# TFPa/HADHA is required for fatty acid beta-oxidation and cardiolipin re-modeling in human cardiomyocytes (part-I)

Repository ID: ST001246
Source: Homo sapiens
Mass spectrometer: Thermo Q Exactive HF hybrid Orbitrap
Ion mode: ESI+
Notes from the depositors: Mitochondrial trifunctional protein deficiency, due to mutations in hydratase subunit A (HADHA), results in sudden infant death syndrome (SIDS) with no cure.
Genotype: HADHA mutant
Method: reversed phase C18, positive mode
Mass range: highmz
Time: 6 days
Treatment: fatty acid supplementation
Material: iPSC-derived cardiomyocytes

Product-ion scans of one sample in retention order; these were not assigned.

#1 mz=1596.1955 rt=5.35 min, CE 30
mass/charge: 71.0729 86.0965 104.1069 124.9998 184.0734 185.0770 198.0891 304.2231 760.5850 761.5870 836.6152 837.6210
RA: 2 11 2 6 100 6 1 2 7 6 7 7

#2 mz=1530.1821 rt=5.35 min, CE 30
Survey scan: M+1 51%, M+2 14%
mass/charge: 86.0964 124.9998 184.0734 185.0766 198.0887 304.2028 760.5871 761.5898 762.5909 769.6000 770.6022 1530.1714
RA: 10 5 100 6 2 3 6 6 3 3 9 6

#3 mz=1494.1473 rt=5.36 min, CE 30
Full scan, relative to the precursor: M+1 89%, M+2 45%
mass/charge: 71.0731 86.0965 104.1070 124.9999 184.0734 198.0890 734.5692 760.5852 1494.1448
RA: 1 11 1 5 100 1 9 9 7

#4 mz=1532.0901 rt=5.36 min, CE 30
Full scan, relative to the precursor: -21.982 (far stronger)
mass/charge: 86.0965 124.9997 146.9818 184.0734 185.0768 198.0886 304.2231 478.3290 504.3453 577.5177 599.5023 723.4932 760.5822 782.5673
RA: 34 6 44 100 10 5 6 5 9 14 27 19 6 82

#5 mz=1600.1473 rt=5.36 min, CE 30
mass/charge: 86.0964 124.9998 126.8255 184.0734 185.0772 265.3190 304.2034 760.5860
RA: 7 4 1 100 2 1 5 22

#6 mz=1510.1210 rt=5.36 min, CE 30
mass/charge: 86.0965 124.9999 184.0734 760.5848
RA: 9 4 100 24

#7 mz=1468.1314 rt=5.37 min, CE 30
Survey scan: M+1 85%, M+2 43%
mass/charge: 86.0965 104.1072 125.0000 184.0735 304.2019 712.6616 734.4308 734.5703 1468.1294
RA: 9 1 6 100 3 1 1 19 8

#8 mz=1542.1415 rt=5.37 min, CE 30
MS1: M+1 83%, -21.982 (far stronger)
mass/charge: 71.0732 81.0700 86.0964 95.0855 146.9818 184.0734 198.0897 304.2182 577.5181 599.5006 723.4937 774.5999 782.5673 1542.1478
RA: 4 4 26 6 57 26 6 4 15 37 27 4 100 12

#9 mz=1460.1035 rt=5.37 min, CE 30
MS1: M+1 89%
mass/charge: 86.0964 125.0001 184.0733 760.5840
RA: 7 3 100 21

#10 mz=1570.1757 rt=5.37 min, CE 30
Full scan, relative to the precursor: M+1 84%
mass/charge: 71.0729 86.0964 104.1071 124.9998 184.0733 198.0886 304.1984 760.5840 810.6000 1570.1744
RA: 1 11 1 6 100 1 1 12 13 6

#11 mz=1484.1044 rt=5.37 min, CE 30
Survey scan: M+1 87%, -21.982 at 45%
mass/charge: 86.0964 124.9997 184.0734 304.2175 734.5697 760.5842
RA: 7 4 100 2 8 23

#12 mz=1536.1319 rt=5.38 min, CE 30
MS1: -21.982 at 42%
mass/charge: 86.0965 125.0001 184.0734 304.2216 760.5847
RA: 8 4 100 1 24

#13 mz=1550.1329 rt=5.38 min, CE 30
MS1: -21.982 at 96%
mass/charge: 86.0964 124.9998 184.0734 304.2052 760.5855
RA: 8 5 100 2 23

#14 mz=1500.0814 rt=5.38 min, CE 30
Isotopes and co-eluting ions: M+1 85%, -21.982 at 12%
mass/charge: 77.5039 81.0700 93.0701 95.0858 119.0861 203.1803 276.1716 304.2224 361.2736 362.2776 390.2759 470.6098 609.5227 678.9285
RA: 9 13 10 12 13 11 9 42 100 43 61 11 34 10

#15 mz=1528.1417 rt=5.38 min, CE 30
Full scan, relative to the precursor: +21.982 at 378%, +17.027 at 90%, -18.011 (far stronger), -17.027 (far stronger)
mass/charge: 86.0965 104.1070 125.0000 184.0734 304.2255 760.5848 768.5930
RA: 8 1 5 100 2 19 7

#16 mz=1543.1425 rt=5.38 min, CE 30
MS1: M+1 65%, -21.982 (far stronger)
mass/charge: 86.0965 146.9818 184.0734 198.0886 304.1944 577.5190 578.5185 599.5018 600.5032 723.4925 724.4990 782.5670 783.5695 1543.1464
RA: 48 100 42 8 7 15 9 38 27 23 20 76 74 21

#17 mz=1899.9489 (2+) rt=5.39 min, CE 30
mass/charge: 86.0965 124.9998 184.0734 185.0768 198.0887 304.2055 760.5843 761.5876 1520.1661 1521.1613 1522.1532
RA: 8 4 100 4 2 1 14 6 12 11 3

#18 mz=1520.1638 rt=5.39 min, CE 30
mass/charge: 86.0965 104.1070 124.9999 184.0734 198.0886 760.5851 1520.1611
RA: 10 2 5 100 1 14 5

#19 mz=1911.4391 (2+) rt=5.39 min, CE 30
mass/charge: 86.0965 124.9997 146.9816 184.0734 185.0773 304.2130 599.5011 723.4924 760.5850 761.5847 782.5635 1520.1675 1521.1663 1542.1194
RA: 11 4 6 100 5 3 4 4 19 8 9 8 6 4

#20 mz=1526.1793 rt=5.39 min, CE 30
mass/charge: 86.0964 87.0998 125.0002 184.0734 185.0768 186.0778 187.0807 304.1995 761.5838 762.5919 763.5916 764.5927 765.5991 1526.1869
RA: 12 4 7 100 28 23 4 5 2 6 8 5 2 9

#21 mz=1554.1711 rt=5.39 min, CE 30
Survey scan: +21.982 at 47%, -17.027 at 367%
mass/charge: 86.0964 125.0000 184.0734 185.0774 186.0779 198.0886 304.2090 760.5847 762.5928 794.6065 1554.1847
RA: 12 5 100 5 2 2 2 10 3 10 4

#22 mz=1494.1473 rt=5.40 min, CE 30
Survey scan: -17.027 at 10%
mass/charge: 71.0730 86.0965 104.1072 124.9999 184.0733 198.0881 734.5688 760.5850 1494.1482
RA: 1 10 1 6 100 1 11 11 9

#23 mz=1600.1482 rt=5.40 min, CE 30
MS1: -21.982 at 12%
mass/charge: 86.0963 110.0354 124.9993 127.6504 184.0734 304.2001 332.8264 343.2792 450.7410 712.7508 760.5864 1267.2250
RA: 7 1 3 1 100 6 1 1 1 2 22 1

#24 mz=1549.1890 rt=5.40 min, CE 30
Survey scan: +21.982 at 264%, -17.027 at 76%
mass/charge: 86.0965 87.0997 104.1068 124.9998 184.0734 185.0771 186.0777 760.5822 761.5872 762.6003 787.6048 788.6102 789.6077 1549.1790
RA: 14 2 2 6 100 17 5 2 4 4 4 5 2 9

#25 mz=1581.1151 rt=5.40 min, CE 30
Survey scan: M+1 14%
mass/charge: 71.0856 81.0697 83.0855 85.1011 95.0853 97.1009 109.1010 184.0731 304.2134 341.3050 352.2830 605.5500 606.5536 710.8985
RA: 4 8 10 3 11 4 6 16 9 3 3 100 83 3

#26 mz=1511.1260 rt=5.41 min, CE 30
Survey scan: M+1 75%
mass/charge: 86.0965 104.1068 124.9998 184.0733 185.0768 760.5848 761.5870
RA: 9 1 4 100 3 12 7

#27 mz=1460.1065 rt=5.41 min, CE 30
mass/charge: 86.0965 125.0001 184.0734 304.1918 304.2339 760.5845
RA: 9 3 100 3 1 20

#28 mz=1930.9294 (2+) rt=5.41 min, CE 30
mass/charge: 86.0965 104.1067 124.9998 184.0734 185.0769 760.5851 761.5884 1520.1660 1521.1637 1522.1761
RA: 7 1 4 100 4 23 9 5 5 1

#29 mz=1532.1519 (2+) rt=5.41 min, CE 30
mass/charge: 86.0965 146.9819 184.0733 185.0768 198.0888 304.2177 478.3265 504.3443 599.4980 601.5204 760.5786 761.5855 782.5652 1532.1399
RA: 20 10 100 9 11 8 8 14 7 12 4 7 19 24

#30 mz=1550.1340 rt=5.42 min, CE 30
mass/charge: 86.0965 124.9998 184.0733 185.0775 760.5854
RA: 9 5 100 2 21

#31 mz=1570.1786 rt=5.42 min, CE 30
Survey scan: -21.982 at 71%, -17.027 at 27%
mass/charge: 71.0730 86.0964 98.9842 104.1070 124.9998 184.0733 185.0767 198.0888 760.5853 761.5878 810.6000 811.6040
RA: 1 11 1 1 6 100 6 1 6 6 5 6

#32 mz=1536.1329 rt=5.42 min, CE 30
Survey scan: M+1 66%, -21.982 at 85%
mass/charge: 86.0965 124.9998 184.0734 304.2152 712.1578 760.5840 786.5861
RA: 8 4 100 5 2 20 1

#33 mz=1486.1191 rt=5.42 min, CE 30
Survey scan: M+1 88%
mass/charge: 86.0965 124.9995 184.0734 185.0773 304.1951 760.5836 761.5872
RA: 9 4 100 1 2 25 2

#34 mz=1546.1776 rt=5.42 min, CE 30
mass/charge: 86.0965 98.9842 104.1071 124.9999 184.0733 198.0889 760.5848 786.6006 1546.1780
RA: 11 1 2 5 100 2 13 12 8

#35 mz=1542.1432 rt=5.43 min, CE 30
mass/charge: 81.0699 85.1012 86.0965 95.0855 146.9818 184.0735 577.5201 599.5011 605.5504 606.5541 611.5396 723.4942 782.5669 1542.1451
RA: 8 7 24 10 56 23 17 42 48 41 9 27 100 16

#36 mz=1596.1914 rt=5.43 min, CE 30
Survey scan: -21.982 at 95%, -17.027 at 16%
mass/charge: 71.0731 86.0965 98.9842 104.1072 124.9999 184.0734 185.0770 198.0889 786.6007 787.6024 810.5999 811.6030
RA: 1 11 1 1 6 100 7 1 4 4 4 4

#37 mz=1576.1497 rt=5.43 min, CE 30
mass/charge: 86.0965 125.0000 184.0735 185.0766 304.2230 760.5792 761.5858 786.6017 787.6008
RA: 10 4 100 7 1 1 1 10 8

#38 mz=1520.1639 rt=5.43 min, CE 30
mass/charge: 71.0729 86.0964 104.1068 125.0000 184.0734 198.0891 760.5848 1520.1621
RA: 1 11 1 6 100 1 14 4

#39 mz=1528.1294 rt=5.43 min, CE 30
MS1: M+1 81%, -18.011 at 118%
mass/charge: 86.0965 124.9998 184.0734 304.2015 760.5854 768.5922 786.6033
RA: 8 3 100 2 16 2 4

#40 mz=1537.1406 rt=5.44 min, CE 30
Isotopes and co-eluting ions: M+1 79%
mass/charge: 86.0965 124.9997 184.0734 185.0768 304.2230 760.5881 761.5925 786.5997 787.6055
RA: 8 4 100 4 2 3 3 15 4

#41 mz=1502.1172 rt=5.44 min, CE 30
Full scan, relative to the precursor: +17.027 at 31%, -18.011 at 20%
mass/charge: 86.0965 124.9998 184.0734 304.2210 361.2727 390.2762 579.5333 760.5836
RA: 7 3 100 3 1 1 7 21

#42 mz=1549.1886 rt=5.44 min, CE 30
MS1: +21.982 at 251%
mass/charge: 86.0965 87.0998 124.9998 184.0734 185.0768 186.0777 760.5870 761.5887 762.5916 786.6001 787.6043 788.6066 789.6099 1549.1882
RA: 11 2 6 100 17 6 2 4 4 2 4 4 2 8

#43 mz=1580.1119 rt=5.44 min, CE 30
mass/charge: 71.0857 81.0699 83.0856 85.1013 86.0964 95.0855 97.1014 109.1014 121.1008 184.0734 185.0768 265.2530 605.5501 606.5538
RA: 6 10 6 6 10 12 7 8 5 79 6 6 100 82

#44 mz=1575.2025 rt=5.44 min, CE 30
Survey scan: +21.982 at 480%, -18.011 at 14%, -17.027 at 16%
mass/charge: 71.0729 86.0965 87.0998 104.1073 124.9999 184.0734 185.0768 186.0777 198.0883 786.6006 787.6036 788.6066 789.6105 1575.2028
RA: 1 11 2 1 6 100 17 5 1 3 6 7 2 6

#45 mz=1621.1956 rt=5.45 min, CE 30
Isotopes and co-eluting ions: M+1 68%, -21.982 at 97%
mass/charge: 71.0732 86.0965 98.9841 104.1068 124.9999 184.0734 185.0770 198.0891 810.5998 811.6046 1621.1936
RA: 1 11 1 2 7 100 6 2 8 8 3

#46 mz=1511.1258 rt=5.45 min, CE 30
mass/charge: 86.0964 124.9999 184.0734 185.0770 304.2269 760.5850 761.5886
RA: 8 4 100 3 1 16 5

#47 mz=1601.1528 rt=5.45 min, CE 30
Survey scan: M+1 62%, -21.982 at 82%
mass/charge: 86.0964 87.0999 124.9998 184.0735 185.0769 186.0780 304.2149 810.6003 811.6008
RA: 12 1 5 100 11 4 3 8 9

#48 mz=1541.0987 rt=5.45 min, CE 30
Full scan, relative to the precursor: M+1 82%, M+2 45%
mass/charge: 71.0857 81.0701 83.0855 95.0852 97.1011 109.1013 184.0732 304.1981 352.2832 359.2585 361.2728 362.2768 390.2766 605.5502
RA: 4 9 5 9 5 4 16 4 3 4 7 4 5 100

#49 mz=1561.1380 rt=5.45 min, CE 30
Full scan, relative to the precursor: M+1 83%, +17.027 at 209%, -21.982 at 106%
mass/charge: 86.0965 125.0000 146.9819 184.0734 185.0768 304.1927 628.5438 808.5706 809.5831 810.5999 811.6039
RA: 10 5 5 100 3 2 1 1 3 17 7

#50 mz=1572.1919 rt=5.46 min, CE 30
mass/charge: 86.0965 104.1069 124.9999 184.0733 198.0889 786.6005 1572.1918
RA: 9 1 5 100 1 22 7

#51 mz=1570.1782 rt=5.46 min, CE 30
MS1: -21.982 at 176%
mass/charge: 71.0731 86.0965 98.9843 104.1070 124.9999 184.0734 198.0888 760.5849 810.6007 1570.1754
RA: 1 13 1 1 6 100 1 9 8 5

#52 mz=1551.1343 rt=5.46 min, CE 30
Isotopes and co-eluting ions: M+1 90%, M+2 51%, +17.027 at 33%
mass/charge: 86.0966 125.0000 146.9818 184.0734 185.0770 186.0778 304.1984 760.5843 761.5883 762.5942 763.5940 788.6028
RA: 9 5 2 100 11 4 2 8 10 2 1 2

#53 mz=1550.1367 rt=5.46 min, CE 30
mass/charge: 86.0964 87.0998 104.1070 124.9999 184.0734 185.0769 186.0782 760.5861 761.5901 762.5892 763.5944 787.6005 788.6024 789.6055
RA: 9 1 1 6 100 14 7 10 3 3 2 2 3 3

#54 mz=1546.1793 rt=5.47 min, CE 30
mass/charge: 71.0731 86.0965 98.9842 104.1070 124.9999 184.0734 198.0891 760.5852 786.6003 1546.1815
RA: 1 11 1 1 6 100 1 9 8 6

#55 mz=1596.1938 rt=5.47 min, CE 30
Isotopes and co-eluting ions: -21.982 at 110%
mass/charge: 86.0965 104.1071 124.9999 184.0734 198.0890 786.6006 810.6006 1596.1986
RA: 11 1 5 100 2 9 10 5

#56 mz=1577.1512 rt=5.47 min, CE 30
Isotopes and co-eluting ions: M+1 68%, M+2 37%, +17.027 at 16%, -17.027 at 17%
mass/charge: 86.0965 87.0997 125.0001 184.0734 185.0770 186.0776 304.2248 786.5999 787.6041 788.6057 789.6112 790.6122
RA: 8 1 4 100 11 4 1 10 13 3 2 1

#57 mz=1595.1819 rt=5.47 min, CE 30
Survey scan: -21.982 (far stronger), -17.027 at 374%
mass/charge: 86.0965 146.9818 184.0735 198.0889 304.2113 603.5383 604.5344 625.5127 626.5192 749.5080 750.5093 808.5834 809.5852 1595.1797
RA: 53 96 57 6 16 19 12 37 32 32 20 90 100 28

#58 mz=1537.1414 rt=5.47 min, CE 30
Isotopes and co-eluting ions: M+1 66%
mass/charge: 86.0965 125.0000 184.0734 185.0769 786.6013 787.6048
RA: 8 4 100 6 11 7

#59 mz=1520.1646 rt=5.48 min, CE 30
mass/charge: 86.0965 104.1070 124.9999 184.0734 185.0768 198.0893 734.5715 735.5724 760.5856 761.5872 786.5966 787.5980
RA: 9 1 5 100 6 2 1 1 6 7 1 2

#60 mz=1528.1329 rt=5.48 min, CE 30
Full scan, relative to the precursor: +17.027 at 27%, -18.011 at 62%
mass/charge: 86.0966 124.9998 184.0734 304.1824 304.2261 361.2740 713.2194 760.5893 786.6031
RA: 9 3 100 1 4 3 1 9 17

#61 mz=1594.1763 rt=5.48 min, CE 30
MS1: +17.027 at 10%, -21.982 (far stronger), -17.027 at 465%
mass/charge: 81.0701 86.0965 95.0856 146.9818 184.0735 198.0882 304.1888 304.2283 467.2487 603.5374 625.5172 749.5101 808.5825 1594.1803
RA: 3 26 3 50 21 3 3 4 2 12 36 27 100 15

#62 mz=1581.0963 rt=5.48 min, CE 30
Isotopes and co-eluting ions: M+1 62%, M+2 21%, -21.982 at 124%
mass/charge: 81.0699 83.0855 86.0965 95.0856 97.1011 125.0002 184.0735 185.0773 304.2139 605.5502 606.5546 786.6003 787.6054 795.6130
RA: 3 2 9 3 2 5 100 6 3 20 15 6 8 2

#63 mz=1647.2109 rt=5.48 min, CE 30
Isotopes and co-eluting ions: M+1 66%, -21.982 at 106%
mass/charge: 86.0964 104.1070 125.0001 184.0733 185.0765 198.0893 304.2123 712.8855 810.5977 811.6006 836.6128 837.6154 1245.4580 1647.1936
RA: 13 1 6 100 5 1 6 1 7 5 6 6 1 6

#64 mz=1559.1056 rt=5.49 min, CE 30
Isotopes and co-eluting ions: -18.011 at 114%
mass/charge: 81.0699 86.0963 95.0854 124.9997 146.9817 184.0735 185.0761 304.2181 339.2896 627.5350 628.5368 749.5048 808.5805 809.5852
RA: 10 15 11 7 18 100 10 11 19 48 45 8 27 13

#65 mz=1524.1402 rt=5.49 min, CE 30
mass/charge: 86.0965 124.9999 159.6031 184.0735 185.0770 186.0788 194.7401 304.2113 345.8659 372.8961 786.6016 787.6036 924.2025 1269.3199
RA: 7 3 1 100 7 1 1 6 1 1 10 10 1 1

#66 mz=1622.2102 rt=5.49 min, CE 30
mass/charge: 71.0731 86.0965 98.9843 104.1073 124.9999 184.0734 198.0894 786.6002 836.6161 1622.2111
RA: 1 11 1 2 6 100 1 10 11 6

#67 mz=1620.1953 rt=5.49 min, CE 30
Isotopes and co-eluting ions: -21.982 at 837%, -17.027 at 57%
mass/charge: 86.0966 88.0427 124.9999 146.9821 184.0734 198.0896 304.2054 541.7698 662.0933 712.4587 808.5806 809.5732 810.5973 1620.1711
RA: 16 2 8 7 100 2 8 2 1 2 3 2 22 6

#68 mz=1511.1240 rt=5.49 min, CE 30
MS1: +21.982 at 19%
mass/charge: 86.0965 114.4348 125.0002 184.0734 185.0766 288.3208 304.1906 304.2324 412.6980 490.1215 627.5306 760.5825 761.5875
RA: 9 1 4 100 5 1 4 2 1 1 1 10 8

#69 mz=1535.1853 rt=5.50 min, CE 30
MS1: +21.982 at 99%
mass/charge: 86.0964 104.1071 125.0000 184.0734 185.0770 198.0892 304.2064 748.5842 749.5945 786.6000 787.6096 1535.1843
RA: 10 2 6 100 6 1 2 4 4 4 4 4

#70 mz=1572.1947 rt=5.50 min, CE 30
mass/charge: 71.0730 86.0965 98.9841 104.1070 124.9999 184.0733 198.0890 786.6005 1572.1921
RA: 1 11 1 2 6 100 2 16 4

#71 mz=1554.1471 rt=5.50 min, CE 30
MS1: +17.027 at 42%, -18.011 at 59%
mass/charge: 86.0965 124.9999 184.0734 304.2148 760.5829 768.5894 786.6008
RA: 8 4 100 1 2 2 24

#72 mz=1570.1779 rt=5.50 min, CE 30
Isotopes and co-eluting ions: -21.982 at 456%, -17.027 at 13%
mass/charge: 71.0730 86.0965 124.9998 146.9815 184.0734 198.0892 304.2188 760.5842 783.5726 786.5988 810.6006 1570.1766
RA: 1 12 5 2 100 2 2 9 1 1 10 7

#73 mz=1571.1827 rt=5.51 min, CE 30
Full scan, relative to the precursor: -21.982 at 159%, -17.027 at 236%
mass/charge: 71.0730 86.0965 104.1069 124.9998 184.0734 185.0771 198.0888 304.1877 760.5844 761.5898 810.5998 811.6017 1571.1855
RA: 1 12 2 6 100 7 2 1 5 5 5 5 6

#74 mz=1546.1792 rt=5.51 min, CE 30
mass/charge: 71.0732 86.0965 104.1071 124.9998 184.0733 198.0892 760.5850 786.6009 1546.1761
RA: 1 11 1 6 100 1 8 9 6

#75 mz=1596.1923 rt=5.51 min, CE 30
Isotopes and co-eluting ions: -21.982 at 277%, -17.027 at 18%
mass/charge: 71.0732 86.0964 98.9842 104.1070 124.9998 146.9817 184.0733 198.0895 304.2163 760.5880 786.6002 810.6000 836.6161 1596.1906
RA: 1 14 1 1 7 2 100 2 1 1 8 9 2 5

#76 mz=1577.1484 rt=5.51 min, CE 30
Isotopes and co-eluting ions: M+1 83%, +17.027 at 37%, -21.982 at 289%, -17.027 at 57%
mass/charge: 86.0965 124.9998 146.9818 184.0734 185.0770 304.2294 625.5119 626.5171 749.5063 750.5080 786.5999 787.6066 808.5768 809.5862
RA: 13 4 13 100 10 2 4 4 3 3 9 9 12 10

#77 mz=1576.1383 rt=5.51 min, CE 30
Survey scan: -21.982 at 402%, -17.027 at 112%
mass/charge: 86.0965 124.9998 146.9817 184.0734 185.0769 186.0772 603.5283 625.5192 749.5075 786.5988 787.6113 788.6038 789.6121 808.5827
RA: 13 5 7 100 13 7 2 5 4 7 3 4 3 11

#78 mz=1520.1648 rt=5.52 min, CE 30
mass/charge: 71.0729 86.0965 104.1069 124.9998 184.0734 198.0890 760.5852 786.6002 1520.1622
RA: 1 11 1 5 100 2 14 1 5

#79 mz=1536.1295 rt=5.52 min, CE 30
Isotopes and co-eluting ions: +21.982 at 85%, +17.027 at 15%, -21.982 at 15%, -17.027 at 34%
mass/charge: 81.0697 86.0965 93.0697 95.0854 121.1013 124.9998 184.0734 185.0765 304.2257 339.2887 627.5342 768.5722 786.6004 787.6002
RA: 2 10 2 2 2 6 100 3 2 6 21 2 14 2

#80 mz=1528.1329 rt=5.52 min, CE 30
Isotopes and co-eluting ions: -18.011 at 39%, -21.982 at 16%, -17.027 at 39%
mass/charge: 86.0965 124.9998 184.0734 304.2118 760.5857 768.5881
RA: 10 4 100 2 23 6

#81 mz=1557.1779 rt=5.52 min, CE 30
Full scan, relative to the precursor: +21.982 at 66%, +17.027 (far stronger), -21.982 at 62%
mass/charge: 86.0964 124.9998 184.0734 185.0767 186.0776 304.2014 770.6045 771.6110 786.5972 787.6027 788.6038
RA: 11 5 100 11 4 2 3 2 2 4 4

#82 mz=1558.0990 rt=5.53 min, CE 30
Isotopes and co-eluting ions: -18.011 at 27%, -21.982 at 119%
mass/charge: 81.0698 86.0964 93.0699 95.0857 121.1011 146.9816 184.0734 185.0768 186.0777 304.2015 339.2891 627.5349 790.5292 808.5828
RA: 6 12 5 7 5 6 100 15 5 5 23 68 8 9

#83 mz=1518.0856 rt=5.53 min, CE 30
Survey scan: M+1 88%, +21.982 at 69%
mass/charge: 72.0481 81.0698 86.0964 93.0701 95.0855 184.0732 185.0756 304.1994 359.2591 363.2914 387.2864 627.5344 712.3583 768.5768
RA: 5 5 6 5 5 100 4 20 8 5 5 55 6 4

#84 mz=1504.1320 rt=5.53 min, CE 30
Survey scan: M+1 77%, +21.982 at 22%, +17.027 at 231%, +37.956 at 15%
mass/charge: 86.0965 124.9998 184.0734 304.2196 786.5995
RA: 8 5 100 2 25

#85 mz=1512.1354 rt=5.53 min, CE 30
mass/charge: 86.0966 124.9998 184.0734 185.0774 304.1895 304.2285 577.5140 653.5485 713.4399 786.6013 1067.5682
RA: 8 3 100 2 2 2 3 5 2 13 1

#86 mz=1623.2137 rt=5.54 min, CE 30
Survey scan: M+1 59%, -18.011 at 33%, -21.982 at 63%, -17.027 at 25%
mass/charge: 80.5466 81.9824 86.0964 124.9996 184.0734 185.0772 256.6132 304.2181 712.1725 786.5938 787.5991 813.6085 836.6093 837.6177
RA: 1 1 13 6 100 5 1 5 2 4 2 1 4 4

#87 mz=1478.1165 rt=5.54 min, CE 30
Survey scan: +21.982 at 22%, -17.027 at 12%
mass/charge: 86.0965 124.9996 184.0734 304.1881 304.2286 559.9182 710.9135 760.5864 786.5995 830.9395
RA: 8 5 100 2 2 1 1 21 1 1

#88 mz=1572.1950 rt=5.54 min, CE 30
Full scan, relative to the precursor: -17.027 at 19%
mass/charge: 71.0730 86.0964 87.0997 98.9842 104.1070 124.9998 184.0733 185.0767 186.0775 198.0891 786.5998 787.6039 788.6071
RA: 1 11 1 1 2 7 100 12 2 1 6 10 6

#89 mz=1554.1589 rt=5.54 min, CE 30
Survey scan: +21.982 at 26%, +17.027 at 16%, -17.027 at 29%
mass/charge: 71.0731 86.0965 98.9841 104.1071 124.9999 184.0734 760.5850 768.5906 786.6006 794.6043 1554.1813
RA: 1 11 1 1 5 100 2 6 16 1 4

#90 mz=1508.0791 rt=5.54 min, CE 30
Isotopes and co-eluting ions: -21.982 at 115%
mass/charge: 81.0697 86.0961 95.0858 97.1008 109.1010 164.0078 184.0734 185.0767 304.2176 577.5192 605.5471 649.5168 740.5167 790.5286
RA: 5 3 8 3 3 5 41 3 6 100 7 5 5 7

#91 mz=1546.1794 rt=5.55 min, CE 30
mass/charge: 71.0729 86.0964 104.1070 124.9999 184.0733 198.0891 760.5845 786.6003 1546.1771
RA: 1 11 1 5 100 2 12 12 8
